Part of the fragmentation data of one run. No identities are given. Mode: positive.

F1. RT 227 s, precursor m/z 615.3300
<peaks>
70.0612; 28%
84.0408; 13%
84.0782; 14%
86.0915; 30%
120.0774; 14%
129.1004; 54%
130.0459; 26%
136.0729; 12%
147.0738; 37%
159.0900; 100%
171.1107; 12%
173.1277; 54%
201.1214; 27%
215.1387; 14%
217.0801; 27%
234.1070; 63%
268.1282; 15%
284.1607; 13%
286.1420; 14%
298.1526; 19%
315.1833; 22%
482.2590; 13%
</peaks>

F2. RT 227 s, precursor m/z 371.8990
<peaks>
70.0601; 17%
84.0754; 8%
86.0921; 100%
87.0963; 11%
102.0514; 11%
110.0689; 10%
112.0862; 7%
113.0673; 8%
115.0814; 7%
120.0752; 13%
129.0990; 9%
132.0998; 21%
143.1164; 24%
157.1052; 8%
157.1309; 52%
159.0899; 6%
171.1111; 11%
185.1270; 30%
189.1253; 21%
197.1288; 16%
215.1384; 27%
243.1331; 19%
</peaks>

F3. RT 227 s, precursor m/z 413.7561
<peaks>
70.0597; 34%
84.0762; 28%
86.0922; 74%
110.0671; 69%
112.0823; 18%
120.0799; 15%
129.0998; 75%
136.0731; 25%
155.0818; 30%
156.0750; 100%
157.1069; 24%
183.1478; 15%
187.0684; 15%
225.1709; 50%
242.1968; 33%
270.1923; 39%
284.1241; 29%
284.1689; 15%
355.2825; 86%
356.2834; 21%
383.2779; 69%
384.2811; 16%
</peaks>

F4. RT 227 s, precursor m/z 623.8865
<peaks>
70.0604; 9%
86.0920; 42%
102.0523; 13%
110.0672; 25%
120.0780; 21%
129.0994; 47%
136.0734; 17%
143.1146; 10%
156.0743; 33%
166.0863; 11%
171.1101; 9%
173.1275; 12%
201.1207; 11%
203.0676; 12%
211.1435; 13%
263.1380; 10%
284.1261; 14%
284.1742; 11%
477.9893; 10%
512.2711; 19%
540.0078; 24%
622.0284; 100%
</peaks>

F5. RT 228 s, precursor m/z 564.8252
<peaks>
70.0600; 8%
84.0764; 7%
86.0917; 20%
120.0760; 7%
129.0992; 24%
136.0733; 100%
137.0760; 8%
212.1032; 24%
215.1382; 40%
229.0923; 12%
249.1599; 64%
250.1626; 14%
277.1549; 31%
278.1571; 8%
326.1470; 27%
327.1490; 8%
343.2353; 7%
391.2331; 10%
397.1812; 9%
411.2347; 10%
439.2291; 14%
482.2741; 8%
</peaks>

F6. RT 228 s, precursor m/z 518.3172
<peaks>
70.0599; 22%
72.0752; 18%
84.0754; 12%
86.0922; 74%
102.0501; 20%
110.0679; 21%
120.0776; 42%
127.0829; 20%
129.0989; 22%
143.1153; 16%
157.1301; 11%
159.1113; 100%
160.1102; 11%
175.0887; 15%
187.1066; 66%
187.1435; 19%
201.1223; 22%
203.0839; 14%
215.1403; 29%
219.1336; 30%
243.1351; 13%
260.1108; 12%
</peaks>

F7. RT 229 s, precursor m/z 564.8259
<peaks>
70.0604; 17%
84.0758; 6%
86.0916; 18%
120.0780; 14%
129.1002; 31%
136.0734; 100%
137.0775; 10%
141.1000; 7%
212.1026; 16%
215.1378; 29%
217.0819; 6%
229.0916; 12%
249.1598; 43%
250.1638; 6%
277.1564; 22%
309.1197; 6%
326.1465; 43%
327.1468; 7%
391.2323; 8%
397.1856; 6%
411.2376; 6%
439.2318; 9%
</peaks>

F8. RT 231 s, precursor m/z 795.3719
<peaks>
86.0925; 15%
136.0751; 15%
141.1001; 20%
143.0798; 14%
169.0968; 100%
188.1012; 22%
216.0970; 34%
267.1160; 29%
269.1214; 13%
272.1441; 19%
281.1493; 23%
295.1390; 14%
300.1396; 92%
367.1630; 19%
384.1891; 53%
412.1908; 13%
435.2112; 22%
463.2012; 36%
464.2023; 16%
515.2250; 18%
580.2809; 54%
581.2869; 23%
</peaks>

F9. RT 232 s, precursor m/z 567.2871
<peaks>
70.0594; 14%
84.0764; 15%
86.0912; 21%
102.0496; 13%
110.0676; 59%
120.0785; 100%
121.0808; 12%
129.0987; 30%
136.0732; 72%
137.0772; 9%
201.1218; 8%
215.1387; 58%
216.1418; 11%
217.0790; 11%
226.1554; 12%
227.0995; 8%
229.1554; 15%
279.1174; 7%
283.1448; 11%
311.1395; 7%
355.1995; 7%
520.2753; 7%
</peaks>

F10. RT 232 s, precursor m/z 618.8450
<peaks>
84.0400; 34%
84.0763; 36%
86.0912; 54%
101.0665; 42%
120.0785; 22%
129.0981; 100%
159.0893; 48%
187.1058; 27%
197.1275; 34%
201.1237; 53%
229.1177; 40%
239.1479; 20%
240.1342; 46%
242.1500; 24%
243.1342; 21%
288.1674; 23%
316.1659; 23%
324.1555; 44%
333.1914; 22%
353.1808; 23%
559.2915; 27%
580.3452; 34%
</peaks>

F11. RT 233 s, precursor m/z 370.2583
<peaks>
84.0411; 7%
84.0768; 13%
86.0922; 100%
103.0494; 8%
110.0663; 8%
120.0767; 19%
127.0834; 51%
129.0984; 87%
130.1035; 7%
155.0788; 33%
156.0834; 6%
173.1244; 6%
199.1805; 24%
201.1215; 6%
209.0887; 6%
226.1551; 66%
256.1662; 9%
265.1639; 12%
266.1540; 6%
283.1781; 32%
307.2188; 7%
364.2350; 10%
</peaks>

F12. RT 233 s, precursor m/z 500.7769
<peaks>
70.0602; 21%
84.0757; 17%
86.0915; 61%
102.0526; 16%
120.0771; 18%
129.0977; 38%
159.0892; 85%
170.0575; 18%
173.1268; 87%
174.1297; 12%
185.0905; 14%
197.1283; 14%
201.1231; 22%
215.1386; 100%
216.1431; 15%
226.1171; 13%
226.1561; 20%
254.1132; 15%
272.1232; 19%
298.1558; 23%
315.1812; 22%
486.2556; 12%
</peaks>

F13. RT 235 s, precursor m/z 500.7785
<peaks>
70.0603; 45%
84.0764; 16%
86.0915; 51%
110.0684; 9%
113.0659; 11%
120.0801; 12%
129.0994; 46%
159.0896; 100%
160.0923; 12%
167.0809; 12%
170.0584; 20%
173.1267; 87%
185.0920; 18%
197.1268; 13%
201.1227; 11%
215.1375; 79%
254.1135; 10%
272.1273; 9%
298.1579; 21%
302.1702; 13%
315.1844; 12%
486.2529; 14%
</peaks>

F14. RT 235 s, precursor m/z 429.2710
<peaks>
72.0763; 7%
84.0755; 4%
86.0922; 69%
110.0667; 5%
120.0770; 7%
129.0992; 13%
132.0990; 5%
136.0743; 4%
143.1157; 5%
171.1126; 4%
171.1473; 15%
173.1269; 100%
174.1296; 10%
199.1432; 9%
199.1789; 6%
200.1423; 3%
201.1230; 31%
229.1549; 21%
231.1698; 22%
232.1774; 3%
243.1375; 3%
314.2056; 3%
</peaks>

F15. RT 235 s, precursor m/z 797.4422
<peaks>
70.0602; 17%
120.0771; 9%
129.1001; 65%
171.1127; 12%
185.0891; 11%
229.1546; 34%
316.1886; 20%
320.6789; 11%
369.1795; 22%
438.2016; 12%
446.2393; 10%
454.2660; 24%
456.2094; 29%
464.2503; 36%
482.2633; 60%
483.2650; 13%
541.2919; 17%
551.2812; 14%
552.2943; 13%
569.2937; 100%
570.2966; 25%
797.4413; 95%
</peaks>

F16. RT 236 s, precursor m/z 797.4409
<peaks>
70.0598; 23%
84.0766; 13%
86.0916; 16%
129.0993; 68%
207.0951; 11%
229.1548; 61%
316.1877; 27%
351.1689; 16%
369.1799; 20%
438.1959; 17%
454.2706; 23%
456.2118; 39%
464.2523; 54%
465.2534; 12%
482.2625; 57%
483.2659; 15%
541.2962; 25%
542.2976; 11%
551.2819; 21%
569.2961; 100%
570.2964; 33%
797.4419; 76%
</peaks>

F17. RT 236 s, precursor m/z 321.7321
<peaks>
72.0751; 6%
84.0744; 11%
86.0919; 100%
101.1034; 6%
110.0707; 7%
120.0763; 10%
129.1007; 20%
130.0831; 27%
143.1159; 52%
147.1100; 37%
152.0797; 9%
180.0803; 5%
185.1628; 10%
186.1200; 6%
197.1041; 18%
199.1796; 19%
208.0703; 7%
212.1413; 5%
225.0954; 29%
227.1772; 22%
229.1613; 6%
246.1802; 22%
</peaks>

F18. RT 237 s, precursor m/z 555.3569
<peaks>
70.0601; 24%
84.0393; 29%
84.0760; 72%
86.0916; 100%
102.0511; 45%
120.0777; 48%
129.0988; 85%
130.0845; 39%
136.0734; 27%
147.1106; 70%
155.0784; 41%
218.1482; 70%
225.1707; 35%
256.1323; 31%
284.1255; 57%
297.1588; 35%
366.2495; 36%
383.2781; 37%
468.3651; 67%
496.3629; 90%
497.3621; 29%
555.3537; 65%
</peaks>

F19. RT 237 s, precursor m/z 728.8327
<peaks>
70.0604; 70%
86.0929; 72%
120.0781; 73%
129.0998; 85%
136.0732; 60%
145.0602; 100%
155.0843; 66%
185.0916; 66%
203.1017; 54%
226.1166; 52%
229.1518; 56%
275.1344; 60%
285.1194; 82%
303.1292; 98%
306.1583; 76%
368.1562; 77%
371.2279; 54%
386.1679; 99%
403.2384; 55%
492.2232; 74%
517.2103; 54%
628.3516; 81%
</peaks>

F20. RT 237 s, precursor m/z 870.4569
<peaks>
136.0731; 11%
186.0901; 13%
197.1297; 8%
213.0863; 23%
215.1389; 9%
270.1099; 25%
287.1353; 32%
370.1747; 20%
380.1597; 15%
398.1685; 100%
399.1669; 18%
469.2404; 18%
497.2356; 34%
610.3181; 10%
611.3007; 9%
612.3055; 9%
622.2858; 8%
628.3311; 84%
629.3362; 21%
640.2934; 16%
721.3533; 8%
739.3651; 13%
</peaks>

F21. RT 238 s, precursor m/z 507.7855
<peaks>
70.0595; 25%
84.0761; 17%
86.0911; 79%
102.0508; 19%
110.0689; 18%
120.0779; 48%
129.1011; 47%
136.0728; 21%
159.0899; 87%
166.0846; 27%
170.0592; 16%
173.1274; 100%
185.0914; 14%
185.1653; 22%
201.1247; 38%
203.1020; 23%
215.1388; 67%
229.1175; 17%
229.1535; 13%
231.1073; 13%
268.1279; 17%
277.1194; 21%
</peaks>

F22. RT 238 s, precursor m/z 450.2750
<peaks>
70.0588; 14%
72.0758; 26%
84.0386; 11%
84.0766; 18%
86.0920; 51%
104.0491; 12%
110.0689; 19%
120.0781; 30%
129.0992; 100%
136.0738; 10%
155.0810; 33%
157.1302; 12%
159.0927; 13%
166.0843; 17%
187.1443; 11%
242.1889; 9%
258.1301; 11%
267.1358; 14%
286.1210; 24%
313.1995; 9%
357.2038; 10%
385.1945; 11%
</peaks>

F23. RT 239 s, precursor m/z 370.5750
<peaks>
70.0598; 46%
84.0761; 26%
86.0922; 98%
102.0511; 15%
112.0825; 28%
127.0849; 15%
129.0995; 25%
130.0838; 19%
147.1106; 20%
155.0796; 56%
157.1079; 49%
159.0745; 15%
183.1488; 23%
187.0706; 14%
218.1496; 21%
225.1717; 46%
242.1980; 81%
256.1308; 16%
270.1923; 62%
284.1244; 58%
355.2828; 100%
356.2849; 18%
</peaks>

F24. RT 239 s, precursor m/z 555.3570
<peaks>
70.0599; 32%
84.0760; 32%
86.0923; 100%
102.0502; 36%
120.0767; 24%
129.0991; 69%
130.0838; 43%
147.1108; 71%
155.0805; 34%
183.1473; 18%
218.1492; 49%
225.1729; 27%
253.1654; 18%
284.1252; 49%
297.1549; 27%
366.2498; 19%
383.2780; 29%
468.3716; 30%
479.3388; 20%
496.3614; 62%
497.3657; 18%
555.3569; 63%
</peaks>

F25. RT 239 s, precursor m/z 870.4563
<peaks>
136.0726; 11%
213.0849; 21%
215.1381; 15%
270.1104; 21%
285.1580; 8%
287.1368; 25%
301.1142; 9%
370.1732; 21%
380.1571; 9%
398.1667; 100%
399.1722; 16%
469.2419; 13%
497.2386; 48%
498.2365; 12%
611.3089; 12%
612.3079; 8%
622.2856; 9%
628.3310; 72%
629.3314; 24%
640.2973; 16%
739.3644; 15%
870.4531; 12%
</peaks>

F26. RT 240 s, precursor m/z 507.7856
<peaks>
70.0605; 18%
84.0396; 14%
84.0759; 56%
86.0912; 48%
101.0676; 11%
102.0528; 29%
110.0676; 14%
113.0679; 12%
120.0784; 40%
129.0995; 100%
136.0744; 16%
159.0919; 16%
173.1312; 10%
183.1103; 10%
186.1221; 32%
215.1387; 17%
226.1212; 36%
228.1337; 10%
243.1398; 11%
271.1520; 14%
386.1801; 43%
487.2228; 20%
</peaks>

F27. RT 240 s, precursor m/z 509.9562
<peaks>
70.0603; 13%
72.0760; 12%
84.0389; 17%
84.0763; 54%
86.0921; 47%
87.0523; 14%
102.0507; 13%
120.0789; 20%
129.0990; 100%
136.0729; 16%
184.1077; 13%
186.1229; 36%
209.0945; 14%
226.1193; 37%
246.1826; 12%
271.1524; 14%
297.1681; 10%
303.2049; 11%
314.1938; 13%
369.1530; 15%
386.1803; 52%
487.2310; 12%
</peaks>

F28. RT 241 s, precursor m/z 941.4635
<peaks>
136.0739; 14%
173.1262; 16%
183.1482; 61%
201.1248; 14%
211.1432; 74%
212.1462; 16%
265.1170; 23%
293.1129; 38%
298.1753; 26%
346.2140; 10%
350.1343; 12%
374.2088; 51%
375.2128; 15%
411.2569; 14%
475.2533; 14%
503.2526; 54%
504.2538; 16%
531.2074; 28%
560.2695; 16%
741.3461; 100%
742.3496; 37%
743.3486; 10%
</peaks>

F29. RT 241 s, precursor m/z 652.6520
<peaks>
70.0609; 44%
86.0917; 67%
104.0486; 41%
117.0625; 40%
129.1001; 51%
136.0729; 95%
145.0588; 100%
155.0795; 90%
157.0958; 46%
185.0896; 52%
202.0837; 55%
205.1006; 83%
233.0963; 46%
240.1333; 27%
240.1707; 34%
242.1133; 47%
243.1337; 31%
257.1254; 27%
267.1139; 44%
499.2682; 30%
563.7887; 33%
629.3367; 35%
</peaks>

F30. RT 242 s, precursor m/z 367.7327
<peaks>
70.0605; 4%
86.0922; 58%
87.0962; 7%
110.0684; 33%
120.0775; 15%
129.0995; 5%
132.0995; 6%
136.0838; 5%
157.1306; 33%
162.0995; 10%
166.0591; 16%
181.1103; 15%
185.1292; 4%
207.1231; 18%
208.1242; 5%
209.1028; 23%
219.0857; 6%
235.1187; 100%
236.1221; 10%
304.1793; 7%
306.1550; 28%
355.2827; 4%
</peaks>

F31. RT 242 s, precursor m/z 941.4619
<peaks>
136.0741; 19%
173.1268; 16%
182.0779; 9%
183.1487; 66%
201.1212; 22%
211.1445; 95%
239.1037; 17%
265.1170; 24%
293.1141; 48%
298.1776; 27%
346.2128; 11%
350.1339; 18%
374.2100; 70%
375.2070; 19%
411.2649; 19%
475.2560; 9%
503.2502; 48%
531.2078; 26%
560.2783; 20%
741.3464; 100%
742.3471; 50%
743.3567; 15%
</peaks>

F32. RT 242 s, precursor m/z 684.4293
<peaks>
70.0599; 29%
86.0923; 49%
157.1324; 25%
169.1321; 25%
185.1266; 75%
187.1052; 91%
197.1294; 35%
199.1070; 17%
213.1587; 42%
215.1392; 26%
227.1040; 42%
284.1971; 100%
286.1756; 34%
288.1573; 31%
296.1950; 16%
314.2069; 24%
326.1711; 25%
367.2322; 19%
385.2465; 20%
397.2798; 24%
588.3032; 91%
589.3040; 16%
</peaks>

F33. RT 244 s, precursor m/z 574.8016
<peaks>
70.0602; 27%
86.0926; 67%
110.0704; 15%
120.0779; 100%
129.0996; 36%
130.0611; 14%
136.0743; 45%
157.0939; 14%
166.0834; 25%
173.1292; 34%
185.0904; 18%
185.1256; 13%
187.1047; 16%
201.1205; 36%
212.1017; 22%
215.1363; 20%
226.1197; 13%
229.1560; 22%
249.1586; 14%
259.1413; 16%
326.1489; 16%
370.1664; 18%
</peaks>

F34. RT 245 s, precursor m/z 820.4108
<peaks>
86.0931; 16%
102.0490; 11%
166.0855; 18%
185.0911; 15%
185.1634; 15%
199.1077; 29%
201.1205; 12%
213.1593; 24%
227.1030; 27%
242.1109; 10%
259.0904; 19%
277.1209; 28%
295.1287; 12%
300.1929; 21%
314.1343; 24%
356.1454; 45%
357.1575; 12%
424.1705; 12%
443.1746; 24%
521.2252; 100%
522.2281; 22%
608.2529; 28%
</peaks>

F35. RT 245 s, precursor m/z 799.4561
<peaks>
86.0924; 20%
185.1635; 5%
187.0707; 25%
187.1060; 29%
213.1592; 8%
215.1376; 7%
272.1585; 15%
288.1192; 7%
288.1555; 18%
300.1569; 100%
301.1587; 16%
314.2088; 5%
371.2310; 7%
383.2314; 8%
399.2264; 58%
400.2263; 11%
401.2039; 14%
484.3181; 5%
500.2732; 12%
512.3085; 12%
514.2884; 5%
613.3586; 18%
</peaks>

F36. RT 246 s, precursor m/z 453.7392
<peaks>
70.0605; 15%
86.0922; 66%
87.0511; 27%
120.0777; 100%
143.0428; 23%
157.0591; 17%
175.1164; 28%
184.0710; 37%
185.0557; 29%
201.1227; 28%
202.0818; 40%
230.0780; 35%
249.1236; 23%
251.1160; 18%
269.1246; 21%
271.1777; 34%
277.1194; 15%
288.2040; 27%
304.1624; 37%
417.2470; 36%
451.2316; 70%
452.2351; 18%
</peaks>

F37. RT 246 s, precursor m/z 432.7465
<peaks>
72.0765; 8%
84.0757; 28%
86.0919; 37%
115.0462; 17%
120.0777; 37%
129.1003; 100%
130.0503; 7%
131.0789; 16%
157.0586; 35%
159.0893; 7%
166.0856; 13%
175.0704; 22%
183.1486; 14%
203.0661; 24%
226.1214; 13%
242.1857; 21%
256.1614; 8%
260.0888; 16%
313.1510; 9%
341.2610; 7%
359.1506; 7%
393.2503; 7%
</peaks>

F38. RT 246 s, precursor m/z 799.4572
<peaks>
86.0923; 18%
159.0760; 6%
187.0696; 21%
187.1062; 44%
213.1591; 16%
215.1384; 14%
272.1611; 15%
284.2011; 8%
288.1192; 8%
288.1555; 14%
300.1558; 100%
301.1574; 16%
314.2074; 7%
399.2241; 63%
400.2272; 15%
401.2053; 12%
484.3145; 6%
500.2720; 9%
512.3088; 16%
514.2836; 6%
613.3557; 17%
614.3652; 9%
</peaks>

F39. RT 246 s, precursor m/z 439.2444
<peaks>
70.0611; 10%
84.0423; 10%
84.0765; 13%
86.0923; 49%
101.0672; 12%
120.0775; 64%
129.1000; 16%
130.0831; 9%
136.0717; 12%
141.0989; 18%
147.1104; 22%
156.1006; 10%
183.1119; 12%
198.0886; 9%
201.1225; 100%
202.1261; 11%
217.0988; 10%
226.0817; 17%
229.1567; 24%
234.1245; 13%
243.1096; 17%
260.1988; 11%
</peaks>

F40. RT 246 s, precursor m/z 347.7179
<peaks>
84.0423; 9%
84.0774; 8%
86.0920; 56%
110.0675; 100%
120.0767; 30%
132.1005; 15%
136.0739; 11%
138.0656; 11%
176.1109; 7%
178.1316; 46%
201.1254; 8%
223.1552; 83%
224.1595; 11%
233.1401; 17%
250.1661; 12%
251.1512; 76%
252.1520; 17%
268.1778; 13%
302.1639; 16%
316.1793; 9%
344.1733; 26%
345.1821; 10%
</peaks>

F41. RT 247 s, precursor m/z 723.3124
<peaks>
84.0762; 27%
86.0918; 10%
102.0523; 8%
129.0998; 100%
130.1015; 7%
159.0896; 21%
160.0926; 5%
186.0871; 7%
209.0900; 6%
213.0884; 14%
216.1143; 6%
226.1184; 25%
240.1356; 18%
244.1283; 13%
294.1819; 12%
316.1128; 7%
344.1314; 11%
357.1552; 7%
358.1536; 6%
415.1648; 8%
544.2078; 23%
585.2498; 7%
</peaks>

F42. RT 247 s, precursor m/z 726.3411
<peaks>
70.0604; 4%
84.0760; 21%
86.0919; 8%
102.0503; 8%
129.0995; 100%
130.1026; 10%
159.0895; 11%
201.0857; 5%
213.0862; 16%
226.1177; 19%
240.1337; 22%
243.1361; 4%
244.1291; 15%
277.1519; 4%
294.1828; 16%
332.1291; 4%
344.1283; 15%
415.1646; 11%
516.2103; 5%
544.2070; 18%
545.2061; 4%
726.3401; 7%
</peaks>

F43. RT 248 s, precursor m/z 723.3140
<peaks>
84.0754; 22%
86.0934; 10%
102.0517; 10%
120.0775; 6%
129.0996; 100%
130.1025; 7%
159.0908; 7%
166.0848; 5%
187.0711; 7%
213.0869; 14%
215.1361; 10%
226.1201; 16%
240.1353; 23%
244.1291; 11%
277.1530; 9%
294.1825; 25%
316.1184; 8%
344.1277; 14%
415.1651; 13%
544.2076; 26%
585.2600; 8%
657.2946; 9%
</peaks>

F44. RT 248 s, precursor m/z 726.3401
<peaks>
70.0603; 16%
84.0404; 6%
84.0766; 23%
86.0921; 20%
102.0519; 6%
120.0778; 8%
129.0989; 100%
130.1046; 8%
159.0885; 8%
209.0906; 7%
213.0875; 20%
215.1391; 7%
226.1186; 19%
240.1347; 23%
244.1286; 13%
294.1820; 17%
344.1274; 11%
373.1720; 5%
415.1629; 13%
516.2126; 7%
544.2068; 20%
585.2466; 7%
</peaks>

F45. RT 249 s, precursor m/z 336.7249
<peaks>
74.0555; 13%
86.0919; 40%
112.0834; 13%
132.0996; 14%
143.1152; 6%
155.0793; 9%
157.1047; 7%
169.1068; 25%
170.1093; 5%
186.1337; 8%
187.1401; 6%
197.1007; 21%
214.1286; 27%
231.1564; 6%
233.1465; 5%
282.1935; 20%
299.2194; 100%
300.2214; 17%
310.1875; 5%
326.2310; 11%
327.2150; 41%
328.2189; 5%
</peaks>

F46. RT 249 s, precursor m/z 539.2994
<peaks>
70.0605; 26%
86.0917; 54%
102.0501; 12%
110.0680; 100%
120.0777; 21%
129.1019; 8%
132.0982; 15%
136.0734; 9%
169.1326; 26%
197.1278; 12%
200.1361; 8%
216.0958; 12%
221.1044; 7%
227.1038; 10%
235.1164; 8%
244.0899; 8%
267.1116; 11%
454.2401; 8%
465.2053; 8%
493.2039; 9%
496.2556; 8%
513.2754; 7%
</peaks>

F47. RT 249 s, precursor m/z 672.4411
<peaks>
86.0926; 4%
120.0782; 3%
136.0743; 2%
155.0801; 3%
157.1063; 3%
169.1069; 4%
197.1022; 7%
215.1382; 5%
233.1476; 2%
268.1658; 3%
282.1936; 6%
310.1851; 7%
395.2759; 4%
423.2734; 4%
440.2916; 2%
542.3301; 4%
559.3574; 16%
560.3607; 4%
628.4130; 2%
655.4134; 11%
656.4137; 8%
672.4416; 100%
</peaks>

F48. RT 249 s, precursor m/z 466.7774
<peaks>
86.0915; 45%
120.0787; 10%
129.1004; 16%
136.0737; 26%
141.0997; 31%
147.1103; 16%
156.0986; 9%
169.0953; 52%
183.1118; 7%
201.1226; 100%
202.1254; 12%
229.1166; 15%
233.1300; 8%
249.1583; 11%
260.1966; 18%
261.1238; 12%
277.1547; 9%
282.1800; 10%
331.2345; 8%
332.1598; 13%
428.2887; 23%
429.2963; 7%
</peaks>

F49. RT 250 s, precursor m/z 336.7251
<peaks>
70.0592; 9%
74.0550; 13%
86.0919; 60%
112.0837; 12%
127.0842; 5%
132.0985; 10%
150.1107; 5%
155.0789; 6%
157.1049; 8%
169.1066; 27%
186.1325; 13%
187.1439; 6%
197.1031; 19%
198.1064; 4%
214.1289; 33%
231.1568; 9%
282.1936; 18%
299.2200; 100%
300.2243; 14%
326.2316; 13%
327.2155; 36%
328.2192; 6%
</peaks>

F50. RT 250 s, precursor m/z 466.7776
<peaks>
70.0598; 12%
86.0917; 31%
120.0773; 7%
129.0987; 11%
130.0844; 8%
136.0731; 28%
141.0994; 21%
147.1107; 12%
156.0995; 11%
169.0962; 47%
183.1140; 8%
201.1223; 100%
202.1270; 12%
229.1169; 14%
249.1609; 10%
260.1966; 15%
261.1232; 9%
282.1815; 10%
331.2339; 9%
332.1598; 9%
428.2876; 26%
429.2883; 8%
</peaks>

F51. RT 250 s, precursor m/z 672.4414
<peaks>
70.0610; 5%
86.0931; 8%
120.0787; 4%
129.0988; 4%
136.0717; 6%
171.1077; 4%
197.1004; 6%
197.1267; 4%
201.1218; 3%
215.1369; 7%
229.1527; 3%
268.1683; 4%
282.1937; 6%
310.1870; 5%
395.2765; 8%
543.3397; 3%
559.3567; 18%
560.3605; 4%
628.4111; 4%
655.4124; 13%
656.4152; 6%
672.4416; 100%
</peaks>

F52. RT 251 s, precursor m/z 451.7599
<peaks>
70.0603; 13%
86.0920; 49%
112.0822; 7%
113.0674; 11%
118.0839; 6%
120.0778; 15%
128.1044; 13%
173.1271; 100%
174.1312; 11%
185.1026; 23%
195.1118; 7%
201.1205; 10%
205.1177; 7%
212.1390; 8%
237.1352; 36%
254.1611; 50%
255.1668; 7%
259.1552; 8%
302.1714; 18%
373.2341; 17%
384.2034; 8%
401.2319; 15%
</peaks>

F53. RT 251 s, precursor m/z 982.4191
<peaks>
86.0923; 16%
120.0773; 19%
150.0544; 16%
185.1254; 15%
229.1174; 14%
235.1058; 33%
258.1089; 35%
261.0942; 14%
263.1038; 31%
277.1187; 19%
300.1554; 100%
389.1514; 45%
392.1476; 23%
405.1805; 21%
407.1603; 32%
419.2325; 18%
447.2232; 18%
463.1838; 14%
534.2244; 16%
576.2642; 30%
704.3313; 20%
833.3643; 21%
</peaks>

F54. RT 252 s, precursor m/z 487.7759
<peaks>
70.0596; 29%
72.0753; 10%
84.0391; 15%
84.0758; 12%
86.0926; 100%
102.0505; 24%
110.0652; 14%
120.0776; 52%
129.0995; 31%
132.0788; 9%
136.0732; 40%
183.1127; 11%
197.1305; 20%
199.1818; 12%
201.1197; 10%
215.1386; 58%
216.1435; 10%
226.1210; 17%
229.1542; 9%
241.0843; 15%
243.1358; 31%
245.1839; 9%
</peaks>

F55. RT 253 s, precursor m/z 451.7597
<peaks>
70.0609; 13%
86.0914; 36%
112.0827; 7%
113.0665; 8%
120.0778; 7%
128.1038; 6%
173.1270; 100%
174.1306; 7%
185.0995; 18%
194.1269; 6%
195.1124; 10%
201.1216; 7%
212.1364; 5%
237.1342; 26%
254.1612; 44%
255.1635; 4%
259.1547; 9%
302.1710; 14%
373.2374; 13%
384.2048; 10%
401.2288; 16%
402.2307; 5%
</peaks>

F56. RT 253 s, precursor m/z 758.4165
<peaks>
70.0603; 10%
86.0935; 13%
102.0516; 6%
129.0989; 5%
159.0885; 12%
171.1090; 6%
173.0918; 6%
187.1066; 100%
188.1093; 8%
201.0864; 10%
215.1372; 9%
227.1026; 6%
229.1192; 5%
229.1531; 6%
241.0801; 6%
270.1501; 6%
288.1563; 13%
300.1566; 7%
399.2223; 5%
416.2126; 6%
628.3721; 5%
741.4518; 7%
</peaks>

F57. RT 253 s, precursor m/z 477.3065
<peaks>
70.0596; 20%
84.0769; 8%
86.0921; 100%
87.0960; 8%
104.0451; 9%
110.0681; 11%
120.0778; 32%
129.0999; 13%
136.0718; 9%
155.0800; 30%
187.0698; 8%
199.1803; 50%
201.1232; 24%
202.1275; 12%
218.1475; 11%
227.1758; 22%
256.1267; 15%
284.1239; 54%
300.1545; 11%
369.2135; 19%
397.2117; 24%
468.2468; 9%
</peaks>

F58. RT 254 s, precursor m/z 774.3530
<peaks>
86.0921; 31%
88.0351; 9%
130.0462; 8%
158.0425; 39%
203.0641; 15%
231.0608; 41%
273.0723; 51%
274.0766; 6%
298.1393; 7%
324.0807; 8%
342.0936; 9%
360.1037; 15%
370.0903; 11%
388.0995; 100%
389.1035; 17%
455.1798; 8%
473.1897; 32%
474.1913; 6%
501.1849; 48%
502.1852; 14%
572.2216; 25%
573.2228; 7%
</peaks>

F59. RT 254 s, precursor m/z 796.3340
<peaks>
70.0594; 5%
86.0926; 6%
158.0441; 4%
201.1250; 5%
231.0645; 5%
273.0725; 8%
296.1605; 8%
388.0991; 7%
389.1002; 5%
409.2433; 16%
410.0797; 4%
410.2496; 4%
501.1868; 4%
524.2709; 14%
526.2141; 8%
572.2238; 4%
612.2155; 6%
639.3024; 20%
640.3034; 7%
683.2510; 30%
684.2549; 6%
796.3325; 100%
</peaks>

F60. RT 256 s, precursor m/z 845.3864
<peaks>
120.0773; 38%
136.0738; 45%
166.0845; 51%
217.0828; 48%
226.1533; 27%
237.1210; 26%
245.0775; 96%
249.1268; 18%
265.1200; 20%
267.1346; 43%
286.1774; 18%
328.1160; 79%
340.1863; 23%
346.1280; 100%
459.2487; 22%
491.1810; 44%
509.1888; 30%
608.2568; 22%
687.3527; 27%
688.3502; 24%
816.3896; 41%
817.3915; 20%
</peaks>

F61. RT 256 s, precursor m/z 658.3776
<peaks>
70.0600; 8%
84.0389; 7%
86.0913; 25%
101.0669; 30%
120.0780; 8%
173.0543; 18%
173.1242; 10%
190.0823; 20%
199.1793; 11%
201.1190; 10%
229.1528; 8%
242.1499; 7%
244.0925; 9%
273.1179; 11%
283.1078; 11%
301.1144; 100%
302.1155; 22%
329.1830; 12%
369.1785; 8%
386.2054; 17%
414.2013; 30%
415.2019; 13%
</peaks>

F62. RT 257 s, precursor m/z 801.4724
<peaks>
171.1109; 26%
181.0958; 23%
187.1434; 31%
199.1072; 42%
215.1383; 41%
252.1346; 51%
268.1289; 32%
270.1453; 100%
286.1396; 28%
302.1703; 28%
339.1655; 24%
341.2189; 36%
357.1781; 67%
369.2151; 73%
456.2470; 34%
500.3100; 100%
501.3101; 25%
553.2998; 45%
571.3057; 38%
587.3421; 25%
652.3685; 22%
670.3776; 33%
</peaks>

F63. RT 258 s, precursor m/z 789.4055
<peaks>
72.0771; 16%
86.0920; 40%
129.0993; 24%
173.1279; 20%
185.0890; 16%
201.1218; 41%
203.1020; 69%
213.0856; 29%
213.1578; 40%
231.1698; 36%
243.1339; 15%
270.1113; 24%
287.1367; 31%
342.2038; 100%
343.2080; 18%
350.1722; 31%
370.1764; 18%
380.1467; 17%
398.1685; 42%
441.2685; 45%
588.3373; 17%
628.3242; 15%
</peaks>

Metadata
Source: Homo sapiens
Acquired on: maXis
Material: sputum
Method: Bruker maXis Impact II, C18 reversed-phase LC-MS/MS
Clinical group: cystic fibrosis
Extract: ethyl acetate and methanol
Dataset: Longitudinal CF Sputum Samples
Accession: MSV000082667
